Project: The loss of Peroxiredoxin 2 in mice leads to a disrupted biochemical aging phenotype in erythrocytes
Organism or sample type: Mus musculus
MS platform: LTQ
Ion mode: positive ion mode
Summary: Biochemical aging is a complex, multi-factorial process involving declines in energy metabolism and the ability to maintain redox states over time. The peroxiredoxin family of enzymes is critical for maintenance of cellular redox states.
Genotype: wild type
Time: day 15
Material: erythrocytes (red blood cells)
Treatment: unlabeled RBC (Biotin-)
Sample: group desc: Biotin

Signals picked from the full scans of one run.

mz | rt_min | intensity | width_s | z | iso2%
299.1 | 3.62 | 3.2e4 | 6 | - | -
300.2 | 3.62 | 2.4e4 | 2 | - | -
310.2 | 3.62 | 1.3e4 | 6 | - | -
343.2 | 3.62 | 4.6e4 | 2 | - | -
329.6 | 3.62 | 2.6e4 | 6 | - | -
270.3 | 3.62 | 1.2e4 | 6 | - | -
344.1 | 3.63 | 2.1e4 | 2 | 1 | -
342.3 | 3.63 | 9.9e3 | 1 | - | -
190.0 | 3.64 | 7.9e4 | 2 | - | -
409.6 | 3.64 | 2.1e4 | 4 | - | -
408.4 | 3.64 | 1.2e4 | 4 | - | -
258.1 | 3.64 | 1.1e4 | 12 | - | -
326.4 | 3.64 | 1.3e4 | 8 | - | -
468.9 | 3.64 | 9.7e3 | 2 | - | -
379.2 | 3.65 | 4.4e4 | 2 | 1 | -
191.1 | 3.65 | 2.9e4 | 70 | - | -
377.2 | 3.65 | 1.6e4 | 2 | - | -
370.4 | 3.65 | 9.9e3 | 2 | - | -
464.0 | 3.66 | 4.7e4 | 2 | 1 | -
472.2 | 3.66 | 1.7e4 | 2 | 1 | -
388.7 | 3.66 | 1.0e4 | 2 | - | -
386.3 | 3.66 | 4.3e4 | 2 | 1 | -
413.3 | 3.66 | 1.5e4 | 6 | 1 | -
329.0 | 3.66 | 1.4e4 | 5 | - | -
145.1 | 3.67 | 2.7e4 | 6 | - | -
478.3 | 3.67 | 1.1e4 | 2 | - | -
628.2 | 3.67 | 1.0e4 | 2 | 1 | -
506.3 | 3.67 | 1.0e4 | 3 | - | -
162.1 | 3.68 | 1.8e4 | 30 | - | -
411.7 | 3.69 | 6.2e4 | 22 | 1 | -
277.1 | 3.69 | 1.3e4 | 8 | - | -
296.5 | 3.69 | 1.2e4 | 3 | - | -
337.4 | 3.69 | 1.0e4 | 3 | - | -
114.2 | 3.70 | 4.8e4 | 90 | - | -
194.2 | 3.70 | 4.1e4 | 10 | - | -
124.1 | 3.71 | 6.3e4 | 40 | - | -
409.1 | 3.71 | 2.9e4 | 5 | - | -
329.5 | 3.71 | 2.2e4 | 4 | - | -
401.4 | 3.71 | 4.3e4 | 2 | - | -
410.4 | 3.72 | 4.7e4 | 5 | - | -
319.1 | 3.72 | 2.1e4 | 2 | - | -
410.8 | 3.73 | 6.0e4 | 7 | - | -
408.3 | 3.73 | 4.6e4 | 3 | - | -
159.2 | 3.73 | 2.3e4 | 22 | - | -
345.4 | 3.74 | 1.2e4 | 3 | - | -
439.1 | 3.75 | 1.7e4 | 2 | - | -
804.9 | 3.75 | 1.0e4 | 10 | - | -
143.2 | 3.76 | 3.3e4 | 8 | - | -
314.2 | 3.76 | 1.2e4 | 13 | - | -
412.9 | 3.76 | 2.1e4 | 7 | - | -
121.1 | 3.76 | 1.9e4 | 19 | - | -
420.2 | 3.76 | 1.2e4 | 5 | 1 | -
810.2 | 3.76 | 1.2e4 | 5 | - | -
415.6 | 3.77 | 1.0e4 | 3 | - | -
321.2 | 3.78 | 6.1e4 | 2 | 1 | -
240.1 | 3.78 | 3.8e4 | 3 | - | -
423.2 | 3.78 | 3.1e4 | 2 | - | -
315.3 | 3.78 | 2.4e4 | 4 | - | -
406.3 | 3.78 | 1.2e4 | 4 | - | -
299.0 | 3.78 | 4.1e4 | 3 | - | -
312.9 | 3.78 | 3.9e4 | 3 | - | -
430.1 | 3.78 | 3.3e4 | 1 | - | -
297.3 | 3.78 | 2.9e4 | 3 | - | -
300.1 | 3.78 | 2.7e4 | 3 | - | -
290.0 | 3.78 | 2.3e4 | 3 | - | -
431.1 | 3.78 | 1.7e4 | 4 | 1 | -
421.8 | 3.78 | 1.7e4 | 2 | - | -
296.5 | 3.78 | 1.4e4 | 4 | - | -
252.1 | 3.78 | 1.4e4 | 6 | - | -
172.2 | 3.79 | 7.1e4 | 3 | - | -
292.0 | 3.79 | 1.8e4 | 3 | - | -
281.0 | 3.79 | 1.8e4 | 2 | - | -
266.0 | 3.79 | 1.7e4 | 3 | - | -
282.0 | 3.79 | 1.4e4 | 4 | - | -
294.0 | 3.79 | 1.1e4 | 5 | - | -
414.0 | 3.79 | 1.1e4 | 3 | - | -
429.1 | 3.79 | 1.0e4 | 6 | - | -
163.1 | 3.80 | 5.0e4 | 15 | - | -
453.4 | 3.80 | 1.3e4 | 5 | - | -
293.0 | 3.80 | 1.3e4 | 3 | - | -
303.2 | 3.80 | 1.1e4 | 4 | - | -
416.2 | 3.80 | 1.0e4 | 8 | - | -
101.2 | 3.80 | 5.6e4 | 3 | - | -
347.3 | 3.80 | 1.1e4 | 2 | - | -
361.2 | 3.81 | 5.3e4 | 2 | 1 | -
383.3 | 3.81 | 4.5e4 | 2 | - | -
103.2 | 3.81 | 3.7e4 | 116 | - | -
360.2 | 3.81 | 3.6e4 | 2 | - | -
382.2 | 3.81 | 3.0e4 | 2 | - | -
345.2 | 3.81 | 1.9e4 | 3 | - | -
272.1 | 3.81 | 1.7e4 | 4 | - | -
346.2 | 3.81 | 1.6e4 | 3 | - | -
381.2 | 3.81 | 1.4e4 | 2 | - | -
376.1 | 3.82 | 6.9e4 | 2 | - | -
384.3 | 3.82 | 2.5e4 | 2 | - | -
359.2 | 3.82 | 2.2e4 | 2 | - | -
254.2 | 3.82 | 2.1e4 | 3 | - | -
427.1 | 3.82 | 1.5e4 | 6 | - | -
805.6 | 3.82 | 1.5e4 | 4 | 1 | -
329.2 | 3.82 | 1.5e4 | 4 | - | -
375.2 | 3.82 | 1.4e4 | 5 | - | -
320.2 | 3.82 | 1.2e4 | 3 | - | -
319.0 | 3.82 | 2.4e4 | 2 | - | -
369.3 | 3.82 | 1.0e4 | 9 | - | -
445.2 | 3.83 | 2.0e4 | 2 | 1 | 24
312.2 | 3.83 | 1.5e4 | 4 | - | -
398.2 | 3.83 | 1.3e4 | 6 | - | -
452.3 | 3.84 | 4.1e4 | 2 | - | -
393.1 | 3.84 | 1.2e4 | 9 | - | -
444.1 | 3.84 | 1.2e4 | 3 | - | -
435.1 | 3.84 | 1.2e4 | 2 | - | -
408.7 | 3.84 | 2.1e4 | 7 | - | -
392.1 | 3.84 | 1.8e4 | 3 | - | -
454.9 | 3.84 | 1.4e4 | 3 | - | -
458.2 | 3.86 | 1.1e4 | 4 | - | -
805.2 | 3.87 | 1.6e4 | 9 | - | -
243.2 | 3.87 | 1.5e4 | 10 | - | -
410.9 | 3.88 | 5.3e4 | 2 | - | -
467.3 | 3.88 | 2.2e4 | 2 | - | -
474.3 | 3.89 | 3.2e4 | 2 | 1 | -
810.3 | 3.89 | 1.4e4 | 5 | - | -
465.9 | 3.89 | 1.1e4 | 2 | - | -
296.2 | 3.90 | 1.4e4 | 6 | - | -
409.9 | 3.91 | 2.8e4 | 12 | - | -
311.2 | 3.91 | 1.2e4 | 7 | - | -
812.0 | 3.91 | 2.2e4 | 4 | - | -
242.1 | 3.92 | 2.9e4 | 4 | - | -
370.2 | 3.92 | 1.0e4 | 4 | - | -
306.1 | 3.92 | 1.0e4 | 6 | - | -
189.1 | 3.92 | 3.6e4 | 4 | - | -
496.4 | 3.93 | 2.9e4 | 3 | - | -
804.8 | 3.93 | 1.6e4 | 4 | - | -
260.1 | 3.93 | 1.4e4 | 4 | - | -
487.9 | 3.93 | 1.4e4 | 2 | - | -
496.9 | 3.94 | 2.0e4 | 2 | - | -
498.8 | 3.94 | 1.1e4 | 2 | - | -
304.1 | 3.95 | 3.2e4 | 2 | - | -
323.3 | 3.95 | 2.9e4 | 7 | - | -
327.2 | 3.95 | 1.7e4 | 4 | - | -
305.1 | 3.95 | 1.4e4 | 4 | - | -
264.2 | 3.95 | 1.4e4 | 4 | - | -
318.2 | 3.95 | 8.0e4 | 2 | - | -
320.9 | 3.95 | 7.1e4 | 2 | 1 | -
325.3 | 3.95 | 6.9e4 | 3 | - | -
303.1 | 3.95 | 5.7e4 | 2 | - | -
300.1 | 3.95 | 4.0e4 | 2 | - | -
326.3 | 3.95 | 3.1e4 | 2 | - | -
244.2 | 3.95 | 2.5e4 | 3 | - | -
310.1 | 3.95 | 2.0e4 | 3 | - | -
402.3 | 3.95 | 1.7e4 | 3 | - | -
403.2 | 3.95 | 1.4e4 | 2 | - | -
627.0 | 3.95 | 1.4e4 | 2 | - | -
602.9 | 3.95 | 1.2e4 | 4 | - | -
387.2 | 3.95 | 1.2e4 | 3 | - | -
410.4 | 3.96 | 4.6e4 | 7 | - | -
317.4 | 3.96 | 3.1e4 | 2 | - | -
412.5 | 3.96 | 2.4e4 | 7 | - | -
409.4 | 3.96 | 2.4e4 | 9 | - | -
404.2 | 3.96 | 1.1e4 | 2 | - | -
405.2 | 3.96 | 1.1e4 | 2 | - | -
804.3 | 3.96 | 1.0e4 | 4 | - | -
386.3 | 3.96 | 9.9e3 | 4 | - | -
805.5 | 3.97 | 1.4e4 | 2 | - | -
453.2 | 3.97 | 1.0e4 | 3 | - | -
190.1 | 3.97 | 6.2e4 | 3 | - | -
222.0 | 3.97 | 4.2e4 | 3 | - | -
227.1 | 3.97 | 4.0e4 | 4 | - | -
221.2 | 3.97 | 2.5e4 | 4 | - | -
511.5 | 3.97 | 1.9e4 | 2 | - | -
518.6 | 3.97 | 1.9e4 | 1 | - | -
337.0 | 3.97 | 1.8e4 | 9 | - | -
471.1 | 3.98 | 6.0e4 | 2 | 1 | 7
218.0 | 3.98 | 4.8e4 | 6 | - | -
422.4 | 3.98 | 1.3e4 | 3 | - | -
125.2 | 3.98 | 1.1e4 | 14 | - | -
186.1 | 3.99 | 7.8e4 | 18 | - | -
518.2 | 3.99 | 2.4e4 | 2 | - | -
247.1 | 3.99 | 1.4e4 | 15 | - | -
335.2 | 3.99 | 1.3e4 | 8 | - | -
510.5 | 3.99 | 1.2e4 | 2 | - | -
336.2 | 3.99 | 1.2e4 | 3 | - | -
509.7 | 3.99 | 1.1e4 | 3 | - | -
291.1 | 3.99 | 1.2e4 | 4 | - | -
333.1 | 4.00 | 2.1e4 | 3 | - | -
377.1 | 4.00 | 1.0e4 | 4 | - | -
522.9 | 4.00 | 9.9e3 | 2 | - | -
164.1 | 4.01 | 5.2e4 | 77 | - | -
230.1 | 4.01 | 2.8e4 | 7 | - | -
428.1 | 4.01 | 1.0e4 | 2 | - | -
533.3 | 4.01 | 1.8e4 | 2 | - | -
541.0 | 4.01 | 1.2e4 | 2 | - | -
836.1 | 4.01 | 9.9e3 | 2 | - | -
542.8 | 4.01 | 9.8e3 | 2 | 1 | -
389.3 | 4.01 | 9.7e3 | 7 | - | -
331.2 | 4.02 | 2.5e4 | 2 | - | -
540.4 | 4.02 | 1.5e4 | 2 | 1 | -
520.2 | 4.03 | 1.3e4 | 6 | - | -
409.0 | 4.03 | 3.0e4 | 13 | - | -
475.8 | 4.04 | 3.8e4 | 2 | 1 | -
359.3 | 4.05 | 1.6e4 | 3 | - | -
562.9 | 4.05 | 1.4e4 | 2 | - | -
393.1 | 4.05 | 1.3e4 | 1 | - | -
496.2 | 4.05 | 9.8e3 | 5 | - | -
555.3 | 4.06 | 1.9e4 | 3 | 1 | 8
411.0 | 4.07 | 5.5e4 | 8 | - | -
321.3 | 4.08 | 1.0e4 | 4 | - | -
474.6 | 4.08 | 1.0e4 | 3 | - | -
478.3 | 4.09 | 3.3e4 | 2 | 1 | 10
412.9 | 4.10 | 1.9e4 | 4 | - | -
577.3 | 4.10 | 1.6e4 | 3 | - | -
384.2 | 4.10 | 1.4e4 | 3 | - | -
584.2 | 4.10 | 1.3e4 | 2 | 1 | -
277.1 | 4.10 | 9.7e3 | 5 | - | -
410.2 | 4.11 | 3.7e4 | 10 | - | -
476.3 | 4.11 | 1.7e4 | 3 | - | -
333.2 | 4.12 | 1.3e4 | 2 | - | -
332.2 | 4.12 | 1.2e4 | 3 | - | -
356.2 | 4.12 | 4.5e4 | 2 | 1 | 15
329.9 | 4.12 | 2.7e4 | 5 | - | -
409.7 | 4.12 | 2.4e4 | 5 | - | -
326.3 | 4.12 | 1.9e4 | 7 | - | -
806.4 | 4.12 | 1.3e4 | 3 | 1 | -
113.2 | 4.12 | 1.0e4 | 15 | - | -
411.5 | 4.13 | 8.3e4 | 15 | - | -
276.1 | 4.13 | 9.8e3 | 11 | - | -
176.1 | 4.14 | 2.6e4 | 77 | - | -
270.1 | 4.15 | 2.9e4 | 2 | - | -
216.1 | 4.15 | 2.8e4 | 7 | - | -
269.2 | 4.15 | 2.3e4 | 8 | - | -
414.2 | 4.15 | 1.4e4 | 2 | - | -
277.2 | 4.15 | 1.3e4 | 4 | - | -
413.3 | 4.15 | 1.2e4 | 4 | - | -
338.0 | 4.15 | 1.1e4 | 5 | - | -
250.2 | 4.16 | 1.4e4 | 15 | - | -
259.1 | 4.16 | 1.3e4 | 11 | - | -
154.2 | 4.16 | 1.2e4 | 26 | - | -
321.2 | 4.16 | 1.1e4 | 8 | - | -
375.3 | 4.16 | 1.0e4 | 2 | - | -
411.0 | 4.17 | 6.3e4 | 4 | - | -
810.6 | 4.17 | 3.5e4 | 4 | - | -
412.9 | 4.17 | 1.6e4 | 2 | - | -
425.2 | 4.17 | 1.3e4 | 3 | - | -
368.3 | 4.17 | 1.2e4 | 5 | - | -
305.2 | 4.17 | 1.5e4 | 5 | - | -
393.2 | 4.18 | 1.7e4 | 5 | - | -
405.2 | 4.18 | 1.3e4 | 3 | - | -
254.1 | 4.19 | 8.0e4 | 2 | - | -
194.2 | 4.19 | 6.4e4 | 4 | - | -
255.1 | 4.19 | 3.4e4 | 3 | - | -
253.3 | 4.19 | 3.4e4 | 2 | - | -
226.1 | 4.19 | 2.3e4 | 3 | - | -
575.0 | 4.19 | 1.6e4 | 2 | 1 | -
610.9 | 4.19 | 1.3e4 | 2 | - | -
604.5 | 4.19 | 1.2e4 | 3 | - | -
369.4 | 4.19 | 1.1e4 | 10 | - | -
643.9 | 4.19 | 1.0e4 | 2 | - | -
328.2 | 4.19 | 1.0e4 | 11 | - | -
605.3 | 4.19 | 2.2e4 | 2 | - | -
813.2 | 4.19 | 1.6e4 | 4 | - | -
650.7 | 4.19 | 1.2e4 | 3 | - | -
416.3 | 4.19 | 1.1e4 | 8 | - | -
391.1 | 4.20 | 3.4e4 | 10 | - | -
315.2 | 4.20 | 2.4e4 | 2 | - | -
390.0 | 4.20 | 1.8e4 | 2 | - | -
322.3 | 4.20 | 1.4e4 | 3 | - | -
286.2 | 4.21 | 1.4e4 | 3 | - | -
389.2 | 4.21 | 1.1e4 | 4 | - | -
367.4 | 4.21 | 1.0e4 | 6 | - | -
242.1 | 4.21 | 2.2e4 | 2 | - | -
428.1 | 4.21 | 1.2e4 | 8 | - | -
343.3 | 4.21 | 1.1e4 | 4 | - | -
333.1 | 4.21 | 9.7e3 | 4 | - | -
392.2 | 4.22 | 2.4e4 | 2 | - | -
308.2 | 4.22 | 9.8e3 | 6 | - | -
592.0 | 4.23 | 7.4e4 | 2 | 1 | -
671.3 | 4.23 | 7.4e4 | 2 | - | -
410.4 | 4.23 | 4.1e4 | 11 | - | -
332.2 | 4.23 | 2.2e4 | 3 | - | -
373.8 | 4.23 | 2.0e4 | 2 | - | -
390.5 | 4.23 | 1.8e4 | 2 | - | -
424.5 | 4.23 | 1.8e4 | 1 | - | -
669.0 | 4.23 | 1.1e4 | 2 | - | -
672.0 | 4.24 | 7.6e4 | 3 | 1 | -
670.4 | 4.24 | 3.6e4 | 2 | - | -
412.5 | 4.24 | 2.5e4 | 11 | - | -
373.2 | 4.24 | 1.7e4 | 3 | - | -
375.1 | 4.24 | 1.6e4 | 3 | - | -
346.2 | 4.25 | 1.8e4 | 4 | - | -
127.2 | 4.26 | 3.8e4 | 51 | - | -
362.0 | 4.26 | 1.0e4 | 3 | - | -
551.8 | 4.26 | 9.7e3 | 6 | - | -
411.9 | 4.27 | 4.6e4 | 10 | - | -
320.2 | 4.27 | 1.1e4 | 6 | - | -
355.1 | 4.27 | 4.3e4 | 2 | - | -
479.3 | 4.27 | 1.3e4 | 3 | - | -
946.3 | 4.28 | 1.6e4 | 3 | - | -
154.2 | 4.28 | 1.3e4 | 15 | - | -
361.2 | 4.28 | 1.1e4 | 9 | - | -
174.2 | 4.29 | 4.7e4 | 89 | - | -
157.2 | 4.29 | 4.5e4 | 37 | - | -
390.2 | 4.29 | 2.1e4 | 3 | - | -
264.1 | 4.29 | 1.8e4 | 3 | - | -
122.4 | 4.29 | 1.3e4 | 3 | - | -
805.2 | 4.29 | 1.1e4 | 4 | - | -
336.5 | 4.29 | 9.7e3 | 3 | - | -
498.4 | 4.29 | 1.8e4 | 2 | - | -
294.2 | 4.29 | 1.7e4 | 6 | - | -
494.1 | 4.29 | 1.3e4 | 4 | 1 | -
337.0 | 4.29 | 1.3e4 | 8 | - | -
372.2 | 4.30 | 2.0e4 | 3 | - | -
356.1 | 4.30 | 1.5e4 | 2 | - | -
664.4 | 4.30 | 1.3e4 | 2 | - | -
266.2 | 4.30 | 1.1e4 | 2 | - | -
453.3 | 4.30 | 1.0e4 | 4 | - | -
946.6 | 4.31 | 1.4e4 | 8 | - | -
400.4 | 4.31 | 1.2e4 | 3 | - | -
308.1 | 4.31 | 1.0e4 | 5 | - | -
503.1 | 4.31 | 9.7e3 | 4 | - | -
302.3 | 4.31 | 5.6e4 | 2 | 1 | -
330.1 | 4.31 | 2.9e4 | 3 | - | -
296.2 | 4.31 | 1.7e4 | 12 | - | -
508.4 | 4.31 | 1.3e4 | 2 | 1 | -
250.2 | 4.31 | 1.1e4 | 10 | - | -
312.3 | 4.31 | 1.1e4 | 5 | - | -
375.2 | 4.31 | 1.0e4 | 10 | - | -
393.3 | 4.32 | 1.6e4 | 8 | - | -
513.1 | 4.32 | 1.5e4 | 3 | - | -
416.3 | 4.32 | 1.2e4 | 9 | - | -
422.0 | 4.33 | 9.9e3 | 3 | - | -
804.5 | 4.33 | 9.7e3 | 6 | - | -
805.6 | 4.33 | 1.4e4 | 6 | 1 | -
811.3 | 4.34 | 4.6e4 | 4 | - | -
528.0 | 4.34 | 2.4e4 | 2 | - | -
225.1 | 4.34 | 2.4e4 | 11 | - | -
306.2 | 4.34 | 1.7e4 | 2 | - | -
523.1 | 4.34 | 1.5e4 | 3 | - | -
392.1 | 4.35 | 1.8e4 | 5 | - | -
277.1 | 4.35 | 1.8e4 | 6 | - | -
439.2 | 4.35 | 1.3e4 | 10 | - | -
524.2 | 4.35 | 1.1e4 | 3 | - | -
336.2 | 4.35 | 1.0e4 | 5 | - | -
314.2 | 4.35 | 4.7e4 | 2 | - | -
117.2 | 4.35 | 1.8e4 | 17 | - | -
537.7 | 4.35 | 1.0e4 | 2 | - | -
448.3 | 4.36 | 2.1e4 | 6 | - | -
805.2 | 4.36 | 1.4e4 | 7 | - | -
537.0 | 4.36 | 1.2e4 | 2 | - | -
542.5 | 4.36 | 1.1e4 | 3 | 1 | -
807.0 | 4.37 | 1.3e4 | 5 | - | -
522.7 | 4.37 | 1.2e4 | 3 | - | -
525.4 | 4.37 | 1.0e4 | 1 | - | -
362.2 | 4.37 | 1.0e4 | 9 | - | -
415.3 | 4.37 | 1.0e4 | 4 | - | -
425.4 | 4.38 | 2.0e4 | 5 | - | -
552.5 | 4.38 | 1.3e4 | 2 | - | -
548.7 | 4.38 | 1.1e4 | 3 | 1 | -
557.1 | 4.38 | 1.1e4 | 3 | - | -
408.2 | 4.39 | 1.2e4 | 3 | - | -
571.7 | 4.40 | 1.7e4 | 2 | - | -
604.1 | 4.40 | 1.3e4 | 4 | - | -
441.3 | 4.40 | 1.0e4 | 5 | - | -
105.1 | 4.40 | 1.7e4 | 13 | - | -
526.2 | 4.40 | 1.3e4 | 2 | - | -
566.9 | 4.40 | 1.3e4 | 3 | - | -
664.2 | 4.40 | 9.9e3 | 2 | - | -
410.0 | 4.42 | 3.4e4 | 6 | - | -
408.5 | 4.42 | 2.3e4 | 12 | - | -
581.8 | 4.42 | 1.4e4 | 1 | - | -
618.2 | 4.42 | 1.4e4 | 3 | - | -
586.4 | 4.42 | 1.3e4 | 3 | - | -
382.2 | 4.42 | 5.5e4 | 2 | - | -
387.3 | 4.42 | 3.1e4 | 5 | - | -
383.3 | 4.42 | 2.4e4 | 24 | - | -
293.1 | 4.42 | 1.4e4 | 7 | - | -
340.3 | 4.42 | 1.3e4 | 13 | - | -
338.1 | 4.43 | 3.0e4 | 3 | - | -
346.1 | 4.43 | 2.3e4 | 4 | - | -
281.1 | 4.43 | 2.2e4 | 3 | - | -
393.2 | 4.43 | 1.3e4 | 4 | - | -
591.4 | 4.43 | 1.3e4 | 3 | 1 | 24
332.4 | 4.43 | 1.2e4 | 2 | - | -
441.2 | 4.43 | 1.1e4 | 3 | - | -
351.2 | 4.43 | 1.1e4 | 6 | - | -
405.2 | 4.43 | 1.0e4 | 5 | - | -
231.1 | 4.44 | 4.3e4 | 3 | - | -
596.6 | 4.44 | 1.4e4 | 2 | - | -
381.3 | 4.44 | 1.4e4 | 4 | - | -
116.2 | 4.44 | 2.1e4 | 30 | - | -
386.3 | 4.44 | 9.8e3 | 25 | - | -
456.2 | 4.45 | 2.7e4 | 5 | 1 | -
342.2 | 4.45 | 1.1e4 | 7 | - | -
465.4 | 4.45 | 1.0e4 | 4 | - | -
426.2 | 4.46 | 8.1e4 | 3 | 1 | -
431.3 | 4.46 | 3.9e4 | 2 | - | -
810.4 | 4.46 | 2.5e4 | 9 | - | -
504.1 | 4.46 | 1.8e4 | 3 | - | -
369.3 | 4.46 | 1.3e4 | 13 | - | -
276.1 | 4.46 | 1.2e4 | 19 | - | -
315.2 | 4.47 | 2.1e4 | 4 | - | -
347.2 | 4.47 | 2.1e4 | 2 | - | -
